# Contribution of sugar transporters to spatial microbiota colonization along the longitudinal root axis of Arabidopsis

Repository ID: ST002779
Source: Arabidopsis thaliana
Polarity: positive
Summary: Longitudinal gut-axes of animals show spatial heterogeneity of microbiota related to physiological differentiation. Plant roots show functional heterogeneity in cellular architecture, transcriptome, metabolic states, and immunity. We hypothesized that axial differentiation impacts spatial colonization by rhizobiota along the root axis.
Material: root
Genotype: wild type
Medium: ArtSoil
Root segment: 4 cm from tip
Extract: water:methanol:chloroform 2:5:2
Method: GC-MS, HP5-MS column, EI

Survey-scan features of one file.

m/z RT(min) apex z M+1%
229.158 11.25 4.9e3 - -
99.076 11.25 3.2e3 - -
97.099 11.26 1.2e4 1 11
117.035 11.26 9.7e3 1 14
157.067 11.26 9.1e3 - -
213.126 11.26 5.3e3 1 16
69.068 11.26 4.9e3 - -
143.050 11.26 4.8e3 - -
139.109 11.26 4.5e3 1 12
231.137 11.26 4.3e3 - -
158.065 11.26 2.3e3 - -
155.103 11.26 1.2e4 - -
173.096 11.26 1.2e4 1 22
83.049 11.26 6.5e3 - -
109.099 11.26 5.4e3 1 15
159.081 11.26 4.7e3 - -
127.109 11.26 4.2e3 - -
111.115 11.26 3.9e3 1 12
245.152 11.26 3.7e3 - -
83.080 11.26 3.1e3 - -
131.082 11.26 2.8e3 - -
115.109 11.26 2.4e3 - -
189.081 11.27 2.3e3 - -
329.133 11.27 5.4e3 1 24
215.063 11.27 2.6e3 - -
171.073 11.27 1.6e4 1 21
100.019 11.27 9.1e3 - -
199.066 11.28 3.7e3 - -
217.101 11.32 2.3e3 - -
278.200 11.33 6.8e3 - -
221.081 11.34 2.9e3 - -
120.079 11.34 3.4e3 - -
184.036 11.38 2.3e3 - -
239.050 11.38 4.9e3 1 25
342.142 11.38 2.4e3 - -
78.022 11.41 8.7e3 - -
447.098 11.41 2.2e3 - -
127.021 11.41 4.2e3 - -
217.102 11.41 3.0e3 - -
292.127 11.41 9.0e3 1 28
220.090 11.41 4.0e3 - -
217.100 11.41 3.0e3 - -
117.034 11.41 2.9e3 - -
293.127 11.41 2.5e3 - -
205.102 11.42 2.4e3 - -
207.028 11.50 1.0e4 1 21
281.045 11.50 3.8e3 - -
324.980 11.50 3.5e3 1 24
266.995 11.50 3.1e3 - -
295.097 11.50 8.2e3 1 27
341.011 11.50 7.4e3 - -
355.063 11.50 6.3e3 1 34
219.118 11.51 3.3e3 - -
217.071 11.56 1.2e4 - -
117.032 11.56 2.4e3 - -
292.126 11.57 6.6e3 1 32
220.088 11.57 3.0e3 - -
107.015 11.59 2.8e3 - -
288.102 11.63 2.4e3 - -
309.163 11.63 2.2e3 1 26
198.054 11.64 5.4e3 - -
156.043 11.64 3.0e3 - -
304.095 11.64 2.4e3 - -
383.171 11.66 3.1e3 1 34
363.125 11.66 2.3e3 1 20
102.065 11.67 3.6e3 - -
91.052 11.67 1.8e4 1 12
105.067 11.67 1.6e4 1 11
250.120 11.67 1.5e4 1 23
132.078 11.67 1.4e4 - -
146.093 11.67 1.1e4 - -
130.065 11.67 7.8e3 - -
114.071 11.67 6.5e3 - -
104.059 11.67 6.3e3 - -
144.078 11.67 4.5e3 - -
158.060 11.67 4.0e3 - -
118.062 11.67 3.8e3 - -
117.059 11.67 3.7e3 - -
115.065 11.67 2.3e3 - -
103.052 11.68 8.3e3 - -
78.027 11.68 7.6e3 - -
159.067 11.68 4.4e3 - -
116.054 11.68 3.6e3 - -
65.037 11.68 3.4e3 - -
126.014 11.68 2.7e3 - -
369.107 11.69 6.0e3 1 23
184.036 11.70 8.3e3 - -
134.041 11.70 7.7e3 1 17
272.119 11.70 6.3e3 1 19
117.036 11.75 3.3e3 - -
66.020 11.78 3.8e3 - -
306.143 11.81 8.8e3 - -
234.105 11.81 4.5e3 - -
143.060 11.81 4.1e3 - -
128.050 11.81 3.9e3 - -
69.039 11.81 3.1e3 - -
307.142 11.81 2.7e3 - -
116.052 11.81 1.4e4 - -
149.052 11.81 1.3e4 - -
130.030 11.81 1.1e4 - -
74.045 11.81 8.9e3 - -
131.069 11.81 7.3e3 - -
117.053 11.81 5.5e3 - -
205.102 11.81 4.3e3 1 24
73.122 11.81 3.7e3 - -
244.077 11.81 3.6e3 - -
100.054 11.81 3.5e3 - -
132.077 11.81 2.7e3 - -
186.077 11.81 2.4e3 - -
215.098 11.81 2.4e3 - -
233.107 11.81 2.2e3 - -
130.060 11.81 6.4e3 - -
61.010 11.81 4.4e3 1 9
118.063 11.81 3.3e3 - -
70.025 11.81 2.2e3 - -
217.102 11.82 8.1e3 - -
218.106 11.82 3.0e3 - -
191.089 11.82 2.5e3 1 23
299.065 11.83 3.6e3 - -
373.082 11.83 3.0e3 1 35
155.087 11.84 2.4e3 - -
117.067 11.86 2.9e3 - -
210.996 11.86 7.4e3 1 15
283.051 11.86 2.4e3 1 20
217.102 11.86 5.3e3 - -
157.085 11.89 2.7e3 - -
156.081 11.90 6.9e3 - -
342.143 11.91 9.8e3 1 35
239.051 11.91 7.4e3 1 25
244.112 11.94 2.2e3 - -
78.022 11.95 8.2e3 - -
217.102 11.96 1.1e4 1 22
292.127 11.97 2.3e3 - -
258.093 12.05 7.0e3 - -
133.030 12.05 6.2e3 - -
101.067 12.05 5.5e3 - -
221.080 12.05 4.5e3 1 23
72.037 12.05 4.1e3 - -
132.033 12.05 3.8e3 - -
363.163 12.06 1.2e4 1 29
74.045 12.06 1.2e4 - -
174.091 12.06 1.1e4 1 16
158.063 12.06 1.0e4 - -
100.055 12.06 1.0e4 - -
140.050 12.06 9.4e3 1 15
218.104 12.06 9.4e3 - -
204.093 12.06 7.4e3 1 25
214.068 12.06 3.6e3 - -
186.055 12.06 3.5e3 - -
245.119 12.06 3.2e3 - -
320.146 12.06 3.2e3 - -
274.122 12.06 3.2e3 - -
219.104 12.06 2.8e3 - -
117.032 12.06 2.8e3 - -
247.268 12.06 2.6e3 - -
114.070 12.06 2.4e3 - -
150.048 12.06 2.3e3 - -
217.102 12.06 7.2e3 - -
146.077 12.07 3.0e3 - -
267.080 12.09 3.7e3 - -
223.091 12.09 3.4e3 - -
262.158 12.11 2.5e3 - -
110.093 12.14 1.7e4 1 9
82.063 12.14 1.6e4 - -
83.071 12.14 1.1e4 - -
108.078 12.14 1.1e4 - -
94.063 12.14 9.0e3 - -
69.067 12.14 8.0e3 - -
170.095 12.14 7.8e3 1 16
67.052 12.14 7.7e3 - -
185.118 12.14 6.3e3 1 18
136.109 12.14 5.9e3 - -
97.087 12.14 5.9e3 - -
81.062 12.14 5.2e3 - -
122.094 12.14 5.1e3 1 13
62.016 12.14 4.4e3 - -
95.081 12.14 4.3e3 - -
109.085 12.14 3.1e3 - -
68.055 12.14 2.6e3 - -
63.007 12.14 2.5e3 - -
119.082 12.14 2.4e3 - -
80.047 12.15 1.3e4 - -
93.067 12.15 8.1e3 - -
134.092 12.15 7.5e3 - -
218.097 12.15 7.0e3 1 25
91.052 12.15 5.5e3 - -
192.116 12.15 3.7e3 - -
87.025 12.15 3.2e3 - -
217.099 12.16 2.8e3 - -
217.101 12.21 4.3e3 - -
197.105 12.22 7.0e3 1 22
86.040 12.22 5.4e3 1 14
89.039 12.22 3.8e3 - -
333.127 12.22 3.2e3 1 26
286.167 12.22 2.5e3 - -
204.094 12.23 2.6e3 1 21
100.054 12.23 2.3e3 - -
221.078 12.24 2.7e3 - -
355.060 12.24 2.5e3 - -
281.043 12.25 2.4e3 - -
